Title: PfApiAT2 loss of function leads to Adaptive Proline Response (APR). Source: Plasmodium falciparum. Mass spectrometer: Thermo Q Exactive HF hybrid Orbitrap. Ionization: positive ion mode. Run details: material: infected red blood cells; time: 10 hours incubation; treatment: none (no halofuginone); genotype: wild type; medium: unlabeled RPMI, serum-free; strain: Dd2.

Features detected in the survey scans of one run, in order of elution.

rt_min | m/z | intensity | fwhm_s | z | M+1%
3.84 | 618.154 | 1.2e6 | 13 | 1 | 41
3.85 | 654.131 | 8.5e5 | 9 | 1 | 39
3.85 | 80.948 | 3.5e5 | 27 | - | -
3.88 | 186.230 | 6.5e5 | 11 | - | -
3.88 | 186.213 | 6.7e5 | 10 | - | -
3.89 | 187.218 | 3.2e5 | 3 | - | -
3.89 | 108.081 | 2.4e6 | 3 | - | -
3.89 | 163.133 | 1.3e6 | 3 | - | -
3.90 | 151.096 | 1.2e6 | 18 | - | -
3.92 | 187.218 | 3.7e5 | 2 | - | -
3.92 | 760.461 | 2.9e5 | 14 | - | -
3.93 | 186.214 | 8.1e5 | 9 | - | -
3.93 | 118.065 | 7.7e5 | 4 | - | -
3.94 | 80.948 | 3.5e5 | 3 | - | -
3.97 | 616.175 | 3.0e6 | 4 | - | -
3.97 | 74.096 | 2.3e6 | 2 | - | -
3.97 | 651.144 | 1.2e6 | 1 | 1 | 54
3.97 | 669.179 | 1.1e6 | 3 | 1 | 38
3.97 | 187.218 | 4.3e5 | 4 | - | -
3.97 | 80.948 | 3.9e5 | 5 | - | -
3.97 | 697.209 | 3.6e5 | 1 | 1 | 33
3.98 | 108.081 | 2.7e6 | 4 | - | -
3.99 | 80.049 | 6.3e5 | 2 | - | -
4.00 | 74.096 | 2.3e6 | 5 | - | -
4.00 | 194.067 | 1.7e6 | 22 | - | -
4.01 | 334.326 | 4.2e5 | 8 | - | -
4.01 | 186.233 | 3.6e5 | 7 | - | -
4.02 | 108.081 | 2.8e6 | 4 | - | -
4.03 | 214.080 | 2.9e5 | 16 | - | -
4.04 | 669.179 | 1.0e6 | 2 | 1 | 39
4.04 | 652.151 | 4.3e5 | 2 | - | -
4.04 | 651.145 | 4.1e5 | 2 | - | -
4.04 | 614.180 | 2.9e5 | 1 | - | -
4.05 | 186.230 | 7.9e5 | 9 | - | -
4.06 | 108.081 | 2.8e6 | 2 | - | -
4.08 | 186.230 | 8.5e5 | 3 | - | -
4.08 | 139.050 | 6.7e5 | 12 | - | -
4.08 | 686.157 | 3.1e5 | 6 | 1 | 38
4.09 | 685.149 | 3.6e5 | 7 | - | -
4.09 | 650.181 | 2.6e6 | 7 | 1 | 39
4.09 | 186.213 | 9.9e5 | 7 | - | -
4.09 | 703.184 | 8.2e5 | 7 | - | -
4.09 | 705.181 | 3.5e5 | 7 | 1 | 44
4.09 | 83.576 | 2.9e5 | 8 | - | -
4.11 | 704.187 | 3.1e5 | 8 | - | -
4.11 | 187.218 | 4.4e5 | 7 | - | -
4.12 | 80.948 | 4.3e5 | 7 | - | -
4.13 | 186.230 | 9.0e5 | 2 | - | -
4.15 | 74.096 | 2.3e6 | 8 | - | -
4.15 | 186.213 | 1.2e6 | 10 | - | -
4.15 | 121.040 | 5.5e5 | 11 | - | -
4.15 | 196.169 | 1.6e6 | 377 | - | -
4.15 | 125.090 | 2.9e5 | 41 | - | -
4.16 | 214.079 | 3.0e5 | 12 | - | -
4.17 | 214.180 | 1.6e6 | 18 | - | -
4.17 | 187.218 | 5.6e5 | 4 | - | -
4.19 | 232.190 | 3.3e5 | 17 | - | -
4.21 | 187.218 | 5.8e5 | 1 | - | -
4.22 | 74.096 | 2.7e6 | 8 | - | -
4.22 | 163.133 | 1.4e6 | 30 | - | -
4.25 | 195.123 | 2.3e6 | 16 | - | -
4.25 | 446.053 | 5.4e5 | 18 | - | -
4.26 | 186.230 | 1.4e6 | 16 | - | -
4.26 | 186.215 | 1.3e6 | 5 | - | -
4.26 | 83.576 | 4.0e5 | 11 | - | -
4.27 | 187.218 | 6.7e5 | 4 | 1 | 15
4.28 | 186.213 | 1.3e6 | 9 | - | -
4.28 | 656.399 | 3.1e5 | 8 | - | -
4.28 | 118.065 | 9.3e5 | 15 | - | -
4.28 | 80.948 | 4.6e5 | 8 | - | -
4.30 | 160.022 | 3.3e5 | 63 | - | -
4.33 | 186.213 | 1.5e6 | 10 | - | -
4.33 | 187.218 | 7.3e5 | 6 | - | -
4.33 | 86.096 | 3.5e5 | 14 | - | -
4.33 | 245.076 | 3.0e5 | 9 | - | -
4.34 | 144.982 | 8.8e5 | 23 | - | -
4.34 | 338.049 | 7.2e5 | 3 | - | -
4.34 | 102.128 | 6.9e5 | 22 | - | -
4.34 | 80.948 | 5.2e5 | 18 | - | -
4.35 | 298.096 | 1.7e6 | 15 | - | -
4.35 | 314.091 | 1.3e6 | 14 | - | -
4.38 | 214.079 | 3.5e5 | 5 | - | -
4.41 | 124.087 | 2.8e6 | 8 | - | -
4.42 | 187.218 | 7.3e5 | 5 | - | -
4.42 | 652.151 | 5.2e5 | 20 | - | -
4.42 | 217.104 | 3.8e5 | 3 | - | -
4.43 | 651.144 | 7.6e5 | 16 | - | -
4.43 | 603.534 | 5.0e5 | 10 | - | -
4.45 | 118.065 | 1.0e6 | 11 | - | -
4.45 | 670.182 | 4.1e5 | 22 | - | -
4.45 | 671.176 | 3.6e5 | 20 | - | -
4.45 | 618.181 | 3.4e5 | 18 | - | -
4.46 | 339.118 | 4.9e5 | 4 | - | -
4.46 | 614.179 | 3.6e5 | 15 | - | -
4.46 | 214.079 | 3.1e5 | 3 | - | -
4.47 | 206.081 | 3.0e5 | 3 | - | -
4.48 | 186.214 | 1.5e6 | 7 | - | -
4.51 | 118.065 | 1.2e6 | 33 | - | -
4.51 | 700.424 | 3.0e5 | 8 | 1 | 49
4.52 | 669.179 | 1.1e6 | 21 | - | -
4.52 | 338.341 | 4.5e5 | 1 | - | -
4.52 | 353.047 | 3.4e5 | 9 | - | -
4.52 | 334.277 | 3.2e5 | 2 | - | -
4.52 | 104.107 | 2.9e5 | 1 | - | -
4.53 | 83.576 | 5.5e5 | 15 | - | -
4.53 | 214.079 | 3.9e5 | 6 | - | -
4.55 | 187.218 | 8.3e5 | 6 | - | -
4.55 | 148.060 | 3.2e5 | 6 | - | -
4.56 | 186.213 | 2.0e6 | 8 | - | -
4.56 | 139.050 | 6.3e5 | 6 | - | -
4.56 | 214.079 | 3.9e5 | 10 | - | -
4.56 | 160.023 | 3.7e5 | 15 | - | -
4.57 | 577.518 | 4.7e5 | 15 | - | -
4.57 | 83.576 | 6.3e5 | 2 | - | -
4.57 | 186.204 | 3.1e5 | 6 | - | -
4.58 | 130.050 | 1.1e6 | 12 | - | -
4.59 | 220.081 | 5.2e5 | 12 | - | -
4.59 | 190.071 | 7.0e5 | 9 | - | -
4.59 | 186.238 | 4.7e5 | 5 | - | -
4.59 | 172.060 | 4.0e5 | 8 | - | -
4.61 | 186.214 | 2.5e6 | 9 | - | -
4.61 | 186.214 | 2.2e6 | 2 | - | -
4.62 | 187.218 | 1.2e6 | 4 | - | -
4.63 | 362.341 | 7.2e5 | 5 | - | -
4.63 | 284.344 | 3.5e5 | 7 | - | -
4.63 | 86.096 | 5.2e5 | 8 | - | -
4.63 | 284.347 | 4.0e5 | 6 | - | -
4.63 | 83.576 | 1.1e6 | 4 | - | -
4.63 | 335.334 | 6.3e5 | 6 | - | -
4.63 | 110.020 | 3.3e5 | 3 | - | -
4.63 | 326.377 | 3.2e5 | 3 | - | -
4.64 | 98.512 | 3.4e5 | 2 | - | -
4.65 | 186.213 | 2.6e6 | 5 | - | -
4.65 | 150.055 | 2.5e6 | 3 | - | -
4.65 | 83.576 | 1.1e6 | 2 | - | -
4.67 | 360.362 | 1.7e6 | 2 | 1 | 28
4.67 | 182.081 | 9.9e5 | 6 | - | -
4.67 | 350.305 | 8.7e5 | 9 | 1 | 28
4.67 | 242.284 | 8.2e5 | 3 | - | -
4.67 | 270.315 | 7.0e5 | 5 | - | -
4.67 | 298.346 | 3.0e5 | 9 | - | -
4.67 | 286.273 | 3.1e5 | 11 | - | -
4.67 | 170.154 | 3.0e5 | 2 | - | -
4.67 | 359.305 | 2.9e5 | 6 | - | -
4.69 | 448.050 | 3.6e5 | 6 | - | -
4.69 | 256.299 | 3.0e5 | 6 | - | -
4.70 | 214.100 | 3.3e5 | 3 | - | -
4.70 | 179.041 | 3.3e5 | 3 | - | -
4.70 | 212.074 | 3.2e5 | 5 | - | -
4.71 | 330.300 | 9.5e5 | 8 | 1 | 25
4.71 | 114.092 | 3.9e5 | 3 | - | -
4.71 | 368.424 | 5.4e5 | 5 | - | -
4.71 | 349.292 | 4.1e5 | 7 | - | -
4.71 | 200.237 | 3.8e5 | 7 | - | -
4.71 | 142.159 | 3.7e5 | 5 | - | -
4.71 | 529.332 | 5.6e5 | 3 | - | -
4.71 | 216.095 | 3.5e5 | 3 | - | -
4.73 | 409.409 | 9.2e5 | 4 | - | -
4.73 | 348.289 | 1.5e6 | 7 | - | -
4.74 | 86.096 | 9.4e5 | 6 | - | -
4.75 | 407.412 | 2.9e6 | 5 | 1 | 28
4.75 | 185.934 | 5.8e5 | 5 | - | -
4.75 | 186.512 | 5.5e5 | 6 | - | -
4.75 | 187.216 | 4.2e5 | 4 | - | -
4.75 | 410.412 | 3.0e5 | 6 | - | -
4.75 | 187.218 | 1.9e6 | 7 | - | -
4.75 | 244.263 | 8.1e5 | 6 | - | -
4.75 | 128.143 | 7.1e5 | 7 | - | -
4.75 | 336.052 | 3.7e5 | 3 | - | -
4.75 | 377.145 | 3.4e5 | 8 | - | -
4.76 | 284.318 | 6.5e5 | 5 | - | -
4.76 | 218.211 | 4.2e5 | 10 | - | -
4.76 | 186.251 | 3.9e5 | 6 | - | -
4.76 | 131.162 | 2.2e6 | 7 | - | -
4.77 | 316.320 | 2.9e6 | 5 | - | -
4.77 | 134.045 | 1.7e6 | 2 | - | -
4.77 | 102.128 | 1.7e6 | 8 | - | -
4.77 | 312.362 | 3.3e5 | 3 | 1 | 34
4.78 | 214.079 | 3.1e5 | 9 | - | -
4.79 | 317.324 | 6.4e5 | 5 | - | -
4.79 | 230.247 | 4.8e5 | 7 | - | -
4.79 | 239.149 | 7.2e5 | 11 | - | -
4.80 | 71.081 | 3.6e5 | 5 | - | -
4.80 | 367.237 | 3.6e5 | 2 | - | -
4.80 | 144.982 | 1.2e6 | 17 | - | -
4.81 | 477.300 | 3.8e5 | 5 | 2 | 52
4.82 | 164.056 | 2.0e6 | 8 | 1 | 7
4.82 | 116.034 | 1.0e6 | 2 | 1 | 6
4.82 | 338.341 | 4.3e5 | 3 | - | -
4.82 | 274.274 | 3.2e5 | 5 | 1 | 18
4.83 | 144.982 | 1.7e6 | 2 | 1 | 6
4.83 | 199.032 | 3.5e5 | 5 | - | -
4.83 | 88.039 | 1.1e6 | 3 | - | -
4.83 | 169.069 | 9.6e5 | 8 | 1 | 8
4.83 | 200.201 | 8.9e5 | 10 | - | -
4.83 | 135.048 | 4.9e5 | 5 | - | -
4.84 | 131.162 | 3.0e6 | 1 | 1 | 5
4.84 | 116.034 | 1.1e6 | 3 | - | -
4.84 | 138.043 | 1.1e6 | 1 | - | -
4.84 | 137.040 | 5.9e5 | 2 | - | -
4.84 | 119.035 | 3.7e5 | 2 | - | -
4.85 | 159.040 | 1.8e6 | 5 | - | -
4.85 | 98.512 | 3.5e5 | 1 | - | -
4.85 | 228.268 | 1.0e6 | 9 | - | -
4.85 | 214.100 | 3.0e5 | 12 | - | -
4.86 | 230.140 | 2.0e6 | 17 | - | -
4.87 | 137.040 | 1.4e6 | 2 | - | -
4.87 | 298.310 | 1.4e6 | 10 | 1 | 19
4.87 | 119.035 | 6.9e5 | 2 | - | -
4.87 | 158.096 | 5.8e5 | 5 | 1 | 11
4.87 | 137.037 | 4.1e5 | 4 | - | -
4.87 | 261.130 | 2.9e5 | 11 | - | -
4.88 | 104.107 | 3.4e5 | 1 | - | -
4.88 | 159.027 | 1.1e6 | 8 | - | -
4.88 | 80.948 | 4.9e5 | 12 | - | -
4.88 | 144.138 | 3.1e5 | 11 | - | -
4.89 | 182.103 | 5.2e5 | 8 | - | -
4.89 | 189.087 | 3.0e5 | 13 | - | -
4.90 | 110.035 | 8.2e5 | 8 | - | -
4.90 | 146.154 | 7.1e5 | 14 | - | -
4.90 | 300.326 | 3.2e5 | 11 | - | -
4.90 | 119.035 | 7.3e5 | 3 | - | -
4.90 | 551.345 | 3.5e5 | 7 | 2 | 66
4.92 | 104.107 | 3.2e5 | 1 | - | -
4.93 | 788.477 | 3.8e5 | 7 | 1 | 65
4.93 | 137.041 | 1.8e6 | 2 | - | -
4.93 | 165.113 | 1.0e6 | 16 | - | -
4.93 | 175.071 | 9.2e5 | 12 | - | -
4.95 | 196.094 | 7.3e5 | 7 | 1 | 10
4.95 | 83.060 | 6.4e5 | 16 | - | -
4.97 | 137.051 | 1.1e6 | 4 | - | -
4.97 | 119.035 | 5.6e5 | 1 | - | -
4.97 | 137.053 | 5.4e5 | 3 | - | -
4.97 | 122.097 | 1.8e6 | 12 | 1 | 11
4.97 | 340.047 | 5.5e5 | 16 | - | -
4.97 | 446.053 | 4.7e5 | 18 | - | -
4.97 | 444.056 | 4.4e5 | 16 | - | -
4.97 | 111.092 | 3.1e5 | 11 | - | -
4.98 | 328.136 | 3.0e5 | 8 | - | -
5.01 | 134.045 | 8.4e5 | 2 | - | -
5.03 | 118.065 | 7.1e5 | 2 | - | -
5.04 | 463.390 | 1.2e6 | 2 | 1 | 31
5.05 | 435.359 | 2.9e6 | 2 | 1 | 26
5.05 | 269.088 | 3.5e5 | 12 | - | -
5.05 | 652.537 | 1.0e6 | 3 | - | -
5.05 | 494.408 | 4.6e5 | 2 | - | -
5.06 | 164.092 | 1.0e6 | 4 | 1 | 8
5.06 | 147.076 | 7.2e5 | 4 | - | -
5.06 | 101.071 | 5.2e5 | 6 | - | -
5.06 | 623.502 | 2.6e6 | 3 | 1 | 48
5.06 | 797.530 | 1.3e6 | 3 | 1 | 49
5.06 | 795.514 | 8.5e5 | 3 | 1 | 47
5.06 | 613.517 | 3.1e5 | 3 | 1 | 46
5.07 | 651.534 | 2.2e6 | 3 | - | -
5.07 | 788.542 | 1.8e6 | 3 | 1 | 43
5.07 | 773.531 | 1.6e6 | 3 | 1 | 50
5.07 | 591.535 | 1.3e6 | 3 | 1 | 49
5.07 | 653.549 | 1.3e6 | 3 | 1 | 55
5.07 | 769.499 | 7.5e5 | 3 | 1 | 49
5.07 | 629.548 | 7.5e5 | 3 | 1 | 47
5.07 | 337.273 | 6.9e5 | 3 | 1 | 19
5.07 | 786.527 | 6.1e5 | 3 | 1 | 42
5.07 | 587.503 | 6.0e5 | 3 | 1 | 46
5.07 | 649.518 | 5.9e5 | 3 | 1 | 56
5.07 | 629.490 | 5.6e5 | 3 | 1 | 43
5.07 | 621.487 | 5.1e5 | 3 | 1 | 45
5.07 | 313.273 | 5.0e5 | 4 | 1 | 22
5.07 | 493.292 | 3.7e5 | 3 | 1 | 31
5.07 | 778.559 | 3.7e5 | 3 | 1 | 32
5.07 | 655.507 | 3.4e5 | 3 | 1 | 56
5.07 | 475.281 | 3.1e5 | 3 | 1 | 28
5.07 | 790.558 | 3.0e6 | 3 | 1 | 48
5.07 | 766.557 | 2.5e6 | 3 | 1 | 46
5.07 | 775.546 | 2.4e6 | 3 | 1 | 45
5.07 | 549.488 | 2.0e6 | 3 | 1 | 42
5.07 | 339.289 | 1.9e6 | 3 | 1 | 24
5.07 | 749.531 | 1.8e6 | 3 | 1 | 35
5.07 | 771.514 | 1.7e6 | 3 | 1 | 45
5.07 | 589.519 | 1.6e6 | 3 | 1 | 45
5.07 | 764.542 | 1.5e6 | 3 | 1 | 49
5.07 | 563.503 | 1.3e6 | 3 | 1 | 41
5.07 | 747.516 | 1.2e6 | 3 | 1 | 42
5.07 | 762.526 | 5.1e5 | 3 | 1 | 30
5.07 | 173.021 | 4.6e5 | 3 | - | -
5.07 | 449.148 | 3.9e5 | 2 | - | -
5.07 | 495.405 | 3.7e5 | 2 | - | -
5.07 | 571.471 | 3.3e5 | 3 | - | -
5.07 | 793.499 | 3.3e5 | 3 | 1 | 52
5.07 | 745.500 | 3.3e5 | 3 | 1 | 42
5.07 | 547.471 | 3.1e5 | 3 | - | -
5.08 | 130.050 | 3.0e5 | 11 | - | -
5.08 | 466.175 | 2.9e5 | 2 | 1 | 29
5.09 | 102.128 | 1.8e6 | 3 | - | -
5.09 | 98.984 | 1.0e6 | 3 | - | -
5.09 | 467.373 | 9.5e5 | 2 | - | -
5.09 | 493.388 | 9.4e5 | 3 | 1 | 35
5.09 | 379.296 | 5.2e5 | 2 | 1 | 24
5.09 | 647.390 | 3.9e5 | 3 | 1 | 40
5.09 | 712.203 | 3.1e5 | 3 | - | -
5.09 | 573.860 | 2.9e5 | 5 | 2 | 51
5.09 | 794.587 | 1.4e6 | 3 | 1 | 37
5.09 | 118.065 | 8.8e5 | 3 | - | -
5.09 | 621.374 | 3.2e5 | 2 | 1 | 33
5.09 | 338.341 | 1.6e6 | 1 | 1 | 19
5.09 | 130.159 | 1.3e6 | 2 | 1 | 8
5.09 | 652.152 | 6.5e5 | 3 | 1 | 45
5.09 | 288.289 | 5.9e5 | 2 | - | -
5.09 | 202.216 | 3.4e5 | 2 | - | -
5.09 | 258.279 | 3.0e5 | 2 | - | -
5.10 | 669.179 | 2.4e6 | 2 | 1 | 40
5.10 | 711.200 | 6.7e5 | 2 | - | -
5.10 | 573.358 | 3.3e5 | 6 | 1 | 45
5.10 | 268.104 | 1.5e6 | 7 | 1 | 14
5.10 | 396.323 | 1.1e6 | 5 | 1 | 21
5.11 | 182.104 | 6.7e5 | 3 | 1 | 9
5.11 | 167.154 | 3.5e5 | 13 | - | -
5.12 | 499.314 | 1.7e6 | 3 | 2 | 53
5.12 | 425.269 | 5.5e5 | 3 | 2 | 59
5.12 | 725.241 | 4.1e5 | 20 | 1 | 47
5.12 | 695.214 | 3.9e5 | 3 | 1 | 42
5.12 | 368.292 | 2.8e6 | 4 | 1 | 19
5.12 | 139.123 | 3.4e5 | 11 | - | -
5.12 | 100.112 | 3.1e5 | 21 | - | -
5.13 | 141.958 | 8.3e5 | 2 | - | -
5.13 | 118.065 | 8.0e5 | 2 | - | -
5.13 | 143.154 | 4.7e5 | 13 | 1 | 10
5.13 | 155.047 | 6.8e5 | 6 | 1 | 6
5.13 | 214.079 | 3.4e5 | 32 | - | -
5.14 | 104.107 | 3.4e5 | 14 | - | -
5.15 | 171.185 | 3.7e5 | 17 | - | -
5.16 | 98.512 | 7.9e5 | 5 | - | -
5.16 | 483.376 | 7.4e5 | 4 | 2 | 53
5.18 | 586.300 | 3.0e5 | 3 | 1 | 40
5.19 | 223.988 | 3.2e5 | 20 | - | -
5.20 | 141.958 | 1.9e6 | 4 | 1 | 3
5.20 | 172.956 | 1.4e6 | 5 | 1 | 4
5.20 | 98.512 | 1.2e6 | 2 | - | -
5.20 | 159.969 | 7.9e5 | 5 | - | -
5.20 | 131.930 | 7.8e5 | 5 | - | -
5.20 | 113.964 | 4.7e5 | 5 | - | -
5.20 | 595.873 | 1.0e6 | 7 | 2 | 37
5.20 | 110.020 | 6.8e5 | 5 | - | -
5.20 | 469.360 | 3.7e5 | 6 | 2 | 62
5.21 | 595.371 | 1.4e6 | 7 | 1 | 27
5.22 | 141.958 | 1.7e6 | 3 | 1 | 4
5.23 | 283.175 | 8.0e5 | 11 | - | -
5.23 | 300.201 | 8.0e5 | 11 | - | -
5.23 | 123.081 | 3.1e5 | 24 | - | -
5.23 | 328.232 | 2.9e5 | 10 | - | -
5.23 | 305.157 | 4.2e5 | 10 | - | -
5.24 | 118.065 | 8.5e5 | 2 | - | -
5.25 | 124.087 | 2.0e6 | 1 | - | -
5.26 | 495.404 | 3.4e5 | 4 | 1 | 35
5.27 | 521.327 | 2.4e6 | 10 | 2 | 63
5.28 | 447.282 | 1.4e6 | 7 | 2 | 48
5.28 | 651.145 | 6.5e5 | 13 | - | -
5.28 | 674.134 | 4.1e5 | 20 | - | -
5.29 | 118.065 | 8.6e5 | 3 | - | -
5.30 | 505.389 | 9.8e5 | 6 | 2 | 63
5.31 | 124.087 | 2.0e6 | 5 | - | -
5.32 | 118.065 | 8.5e5 | 2 | - | -
5.32 | 131.930 | 7.5e5 | 3 | - | -
5.32 | 83.060 | 3.0e5 | 12 | - | -
5.33 | 182.985 | 3.0e6 | 3 | 1 | 5
5.33 | 141.958 | 2.2e6 | 3 | 1 | 3
5.33 | 172.956 | 1.4e6 | 3 | 1 | 3
5.33 | 98.512 | 9.7e5 | 2 | - | -
5.33 | 159.969 | 9.1e5 | 3 | 1 | 5
5.33 | 110.020 | 5.9e5 | 2 | - | -
5.33 | 113.964 | 4.0e5 | 3 | - | -
5.33 | 213.983 | 3.2e5 | 3 | - | -
5.35 | 491.374 | 5.2e5 | 5 | 1 | 17
5.36 | 617.383 | 1.2e6 | 6 | 2 | 73
5.36 | 684.162 | 3.3e5 | 15 | - | -
5.36 | 163.133 | 1.4e6 | 64 | - | -
5.36 | 535.301 | 5.7e5 | 3 | - | -
5.36 | 491.875 | 2.9e5 | 6 | 2 | 31
5.37 | 495.308 | 2.3e6 | 3 | 1 | 26
5.37 | 513.319 | 1.8e6 | 3 | 1 | 27
5.37 | 141.958 | 1.3e6 | 2 | - | -
5.37 | 341.304 | 1.2e6 | 3 | 1 | 27
5.37 | 118.065 | 8.9e5 | 5 | - | -
5.38 | 477.297 | 1.2e6 | 3 | 1 | 26
5.38 | 511.303 | 9.5e5 | 3 | 1 | 29
5.38 | 339.289 | 7.2e5 | 4 | 1 | 23
5.38 | 533.285 | 3.0e5 | 4 | 1 | 33
5.39 | 493.292 | 1.2e6 | 3 | 1 | 30
5.39 | 475.282 | 6.5e5 | 3 | 1 | 30
5.40 | 550.629 | 3.2e5 | 5 | 1 | 39
5.41 | 543.340 | 2.2e6 | 9 | 2 | 63
5.41 | 141.958 | 1.4e6 | 1 | - | -
5.41 | 284.331 | 2.0e6 | 1 | 1 | 21
5.41 | 532.355 | 3.3e5 | 1 | - | -
5.41 | 288.289 | 3.0e5 | 1 | - | -
5.42 | 214.081 | 4.2e5 | 39 | - | -
5.42 | 507.269 | 3.8e5 | 3 | 1 | 26
5.43 | 467.276 | 1.9e6 | 3 | 1 | 26
5.43 | 485.287 | 1.4e6 | 3 | 1 | 27
5.43 | 284.098 | 5.1e5 | 8 | 1 | 12
5.43 | 527.403 | 1.2e6 | 5 | 2 | 54
